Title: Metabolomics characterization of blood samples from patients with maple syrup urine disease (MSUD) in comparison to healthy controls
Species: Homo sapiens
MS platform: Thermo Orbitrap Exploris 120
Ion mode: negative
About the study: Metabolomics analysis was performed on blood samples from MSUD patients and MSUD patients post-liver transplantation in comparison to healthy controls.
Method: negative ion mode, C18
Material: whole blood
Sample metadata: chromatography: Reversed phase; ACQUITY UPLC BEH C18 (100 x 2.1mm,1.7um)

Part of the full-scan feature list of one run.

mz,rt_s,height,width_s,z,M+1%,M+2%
128.9586,118,5.1e5,7,-,-,-
200.9207,118,3.9e5,21,-,-,-
120.9538,118,2.9e5,22,-,-,-
402.9943,118,2.8e5,38,-,-,-
108.9009,119,5.0e5,6,-,-,-
89.0079,119,7.8e5,2,-,-,-
89.0380,119,5.7e5,1,-,-,-
80.9738,119,1.8e6,9,-,-,-
154.8976,119,3.1e5,34,-,-,-
89.0393,120,7.8e5,2,-,-,-
89.0082,120,7.7e5,1,-,-,-
116.0707,121,6.2e5,11,-,-,-
196.8108,121,4.6e5,29,-,-,-
187.0006,121,3.6e5,13,-,-,-
89.0201,121,3.3e5,3,-,-,-
111.0189,121,1.6e6,8,-,-,-
89.0074,121,8.4e5,2,-,-,-
89.0381,121,7.0e5,1,-,-,-
89.0247,122,5.5e5,6,-,-,-
96.9869,122,3.0e5,1,-,-,-
210.9496,123,3.4e5,27,-,-,-
96.9860,123,3.4e5,3,-,-,-
201.8015,123,2.1e6,79,-,-,-
122.8931,123,7.8e5,12,-,-,-
159.8592,123,1.1e6,55,-,-,-
89.0393,123,8.2e5,4,-,-,-
251.8628,123,3.5e5,20,-,-,-
89.0201,123,3.3e5,2,-,-,-
157.8621,124,1.8e6,230,-,-,-
249.8657,124,3.5e5,20,-,-,-
96.9504,124,2.9e5,3,-,-,-
184.9436,125,4.1e5,23,-,-,-
108.9008,125,2.9e5,1,-,-,-
215.8858,125,1.7e6,29,-,-,-
200.8049,125,2.9e5,22,-,-,-
122.8931,125,9.0e5,52,-,-,-
217.8829,125,2.9e5,27,-,-,-
92.9269,126,1.8e6,2,-,-,-
360.1410,126,7.4e5,13,-,-,-
182.9465,126,4.5e5,27,-,-,-
130.9826,126,3.5e5,17,-,-,-
213.8888,127,2.7e6,29,-,-,-
158.9777,127,3.1e6,14,-,-,-
89.0082,127,8.6e5,3,-,-,-
89.0263,127,4.7e5,9,-,-,-
89.0384,128,8.5e5,2,-,-,-
193.8150,128,1.1e6,78,-,-,-
89.0195,128,3.5e5,2,-,-,-
130.0864,128,1.8e6,2,-,-,-
146.9696,128,5.0e5,47,-,-,-
101.0233,129,5.1e5,178,-,-,-
192.9754,129,6.7e5,76,-,-,-
208.9530,129,2.9e5,26,-,-,-
194.9725,129,3.1e5,46,-,-,-
125.8721,129,4.6e5,57,-,-,-
90.9858,130,5.8e5,2,-,-,-
80.9738,130,1.6e6,2,-,-,-
91.0191,130,6.3e5,2,-,-,-
91.0053,130,5.7e5,1,-,-,-
130.0867,130,1.7e6,1,-,-,-
89.0201,132,3.3e5,1,-,-,-
89.0080,132,8.0e5,4,-,-,-
78.9581,132,1.8e6,1,-,-,-
89.0384,133,7.6e5,2,-,-,-
80.9738,133,1.4e6,1,-,-,-
89.0072,133,7.2e5,1,-,-,-
102.9557,134,1.1e6,2,-,-,-
111.0189,135,1.5e6,15,-,-,-
103.0390,135,7.4e5,17,-,-,-
89.0201,135,3.4e5,3,-,-,-
90.0266,136,1.6e6,2,-,-,-
130.0864,137,1.9e6,4,-,-,-
90.0270,137,1.4e6,2,-,-,-
78.9580,138,1.2e6,1,-,-,-
217.1189,138,5.7e5,10,-,-,-
102.9557,138,1.4e6,17,-,-,-
78.9579,138,1.1e6,21,-,-,-
89.0393,140,6.7e5,2,-,-,-
89.0259,140,4.3e5,3,-,-,-
90.9874,141,5.3e5,4,-,-,-
80.9738,142,1.2e6,3,-,-,-
417.1622,144,1.2e6,13,-,-,-
128.0343,144,1.6e6,149,-,-,-
130.0867,145,1.5e6,1,-,-,-
244.1300,145,6.1e5,12,1,14,-
130.0863,145,1.8e6,2,-,-,-
80.9738,145,1.1e6,4,-,-,-
92.0059,146,1.0e6,72,-,-,-
90.9873,146,5.9e5,1,-,-,-
90.9994,147,3.4e5,11,-,-,-
91.0187,147,6.8e5,3,-,-,-
156.9985,147,5.0e5,72,-,-,-
130.9827,148,7.1e5,19,-,-,-
218.9819,148,3.2e5,43,-,-,-
130.0864,149,1.8e6,4,-,-,-
180.8989,149,3.0e5,78,-,-,-
203.0042,151,7.8e5,73,1,15,19
130.9826,151,7.0e5,2,-,-,-
293.1143,151,3.2e5,10,-,-,-
136.0337,151,3.0e5,28,-,-,-
